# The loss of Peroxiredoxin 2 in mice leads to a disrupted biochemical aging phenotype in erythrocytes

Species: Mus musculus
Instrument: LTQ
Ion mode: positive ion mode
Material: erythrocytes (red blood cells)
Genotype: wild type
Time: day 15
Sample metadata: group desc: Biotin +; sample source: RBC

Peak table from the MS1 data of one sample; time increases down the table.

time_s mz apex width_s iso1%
385 527.2 9.2e3 4 -
385 381.8 7.8e3 3 -
386 185.1 7.6e4 26 -
386 312.0 1.7e4 6 -
386 261.0 1.0e4 15 -
386 136.2 4.9e4 20 -
386 345.1 1.2e4 4 -
387 162.1 2.8e4 23 -
387 430.1 8.8e3 2 -
388 369.3 3.9e4 18 -
388 211.0 3.1e4 32 -
388 375.3 1.9e4 19 -
388 321.1 1.0e4 5 -
388 342.2 9.2e3 2 -
388 411.6 4.8e4 6 -
388 209.2 4.3e4 11 -
388 170.1 4.0e4 23 -
388 311.3 1.1e4 4 -
389 134.2 2.0e4 26 -
389 496.8 1.1e4 3 -
389 415.8 8.4e3 3 -
389 527.1 1.0e4 5 -
389 390.3 8.0e3 2 -
389 347.8 7.9e3 2 -
390 425.8 8.9e3 5 -
391 804.5 8.2e3 3 -
392 410.7 1.9e4 2 -
392 393.2 1.0e4 9 -
394 345.0 9.4e3 2 -
394 805.0 9.6e3 3 -
395 308.0 8.0e3 11 -
396 390.3 8.5e3 6 -
396 383.1 8.2e3 6 -
397 261.2 8.7e3 3 -
397 394.4 4.9e4 13 -
398 336.3 1.5e4 2 -
402 106.2 1.3e4 5 -
404 336.7 2.9e4 11 -
405 195.2 5.3e4 12 -
406 410.5 1.0e4 6 -
408 606.9 1.1e4 40 -
409 336.2 8.8e3 4 -
415 336.3 1.2e4 4 -
417 410.9 1.4e4 8 -
422 106.2 1.6e4 8 -
422 249.1 9.5e3 2 -
424 145.1 6.0e4 4 -
424 129.1 5.4e4 4 -
424 103.1 5.1e4 4 -
424 131.1 4.3e4 4 -
424 104.2 3.2e4 4 -
424 128.2 3.0e4 2 -
424 144.1 2.5e4 2 -
424 116.2 2.1e4 6 -
424 113.2 1.7e4 4 -
424 110.1 1.6e4 2 -
424 112.2 1.2e4 2 -
425 411.2 1.2e4 5 -
426 146.1 3.4e4 2 -
426 111.2 1.3e4 3 -
426 110.2 1.2e4 4 -
427 336.8 1.4e4 15 -
428 394.4 3.4e4 12 -
432 277.1 8.9e3 7 -
434 312.3 8.8e3 7 -
434 103.1 7.4e4 5 -
434 149.1 6.8e4 5 -
434 138.1 5.4e4 4 -
434 146.1 5.3e4 3 -
434 104.1 4.7e4 5 -
434 184.1 3.3e4 5 -
434 117.1 3.2e4 7 -
434 160.1 3.1e4 4 -
434 162.1 3.0e4 3 -
434 120.1 3.0e4 5 -
434 175.1 3.0e4 3 -
434 154.0 2.9e4 9 -
434 161.1 2.9e4 5 -
434 192.0 2.8e4 6 -
434 209.2 2.8e4 6 -
434 118.1 2.6e4 5 -
434 116.2 2.5e4 3 -
434 205.1 2.5e4 5 -
434 126.1 2.4e4 2 -
434 176.1 2.3e4 3 -
434 193.1 2.2e4 6 -
434 188.1 2.2e4 8 -
434 106.2 2.0e4 5 -
434 207.1 1.9e4 7 -
434 411.2 1.6e4 7 -
434 220.1 1.6e4 7 -
434 237.1 1.6e4 4 -
434 134.2 1.5e4 6 -
434 256.2 1.5e4 8 -
434 228.1 1.4e4 3 -
434 236.1 1.4e4 9 -
434 250.1 1.1e4 5 -
434 248.1 1.0e4 7 -
434 264.0 1.0e4 7 -
434 249.1 9.9e3 9 -
434 252.0 9.7e3 6 -
434 287.1 9.5e3 11 -
434 295.2 9.3e3 9 -
435 127.1 6.9e4 2 -
435 130.1 6.8e4 2 -
435 158.2 6.7e4 3 -
435 143.1 6.5e4 3 -
435 157.1 5.8e4 3 -
435 115.2 5.5e4 2 -
435 128.2 5.2e4 2 -
435 159.1 5.1e4 2 -
435 171.1 5.1e4 7 -
435 105.1 5.0e4 7 -
435 114.1 4.9e4 5 -
435 144.2 4.7e4 3 -
435 155.1 4.4e4 4 -
435 183.1 4.3e4 6 -
435 170.1 4.1e4 4 -
435 163.1 4.0e4 7 -
435 132.1 4.0e4 2 -
435 173.1 4.0e4 7 -
435 110.1 3.8e4 2 -
435 172.1 3.7e4 3 -
435 113.2 3.3e4 3 -
435 203.1 3.3e4 6 -
435 156.2 3.3e4 2 -
435 141.1 3.2e4 5 -
435 142.2 3.1e4 2 -
435 174.1 3.0e4 6 -
435 177.2 2.9e4 3 -
435 133.1 2.8e4 3 -
435 179.1 2.8e4 8 -
435 112.2 2.7e4 2 -
435 101.1 2.7e4 7 -
435 189.1 2.7e4 5 -
435 111.1 2.7e4 2 -
435 208.1 2.6e4 6 -
435 190.1 2.6e4 4 -
435 125.1 2.4e4 2 -
435 194.0 2.4e4 5 -
435 191.1 2.2e4 4 -
435 140.2 2.0e4 4 -
435 206.1 2.0e4 7 -
435 212.1 1.9e4 5 -
435 221.1 1.9e4 5 -
435 222.1 1.9e4 4 -
435 219.1 1.7e4 6 -
435 233.3 1.5e4 11 -
435 226.1 1.4e4 4 -
435 259.1 1.2e4 4 -
435 242.1 1.1e4 10 -
435 329.2 1.1e4 4 -
435 238.1 1.1e4 9 -
435 265.0 1.0e4 5 -
435 263.1 9.9e3 3 -
435 99.3 9.9e3 2 -
435 262.1 9.9e3 6 -
435 266.1 9.5e3 5 -
445 411.4 1.3e4 4 -
447 410.7 1.2e4 3 -
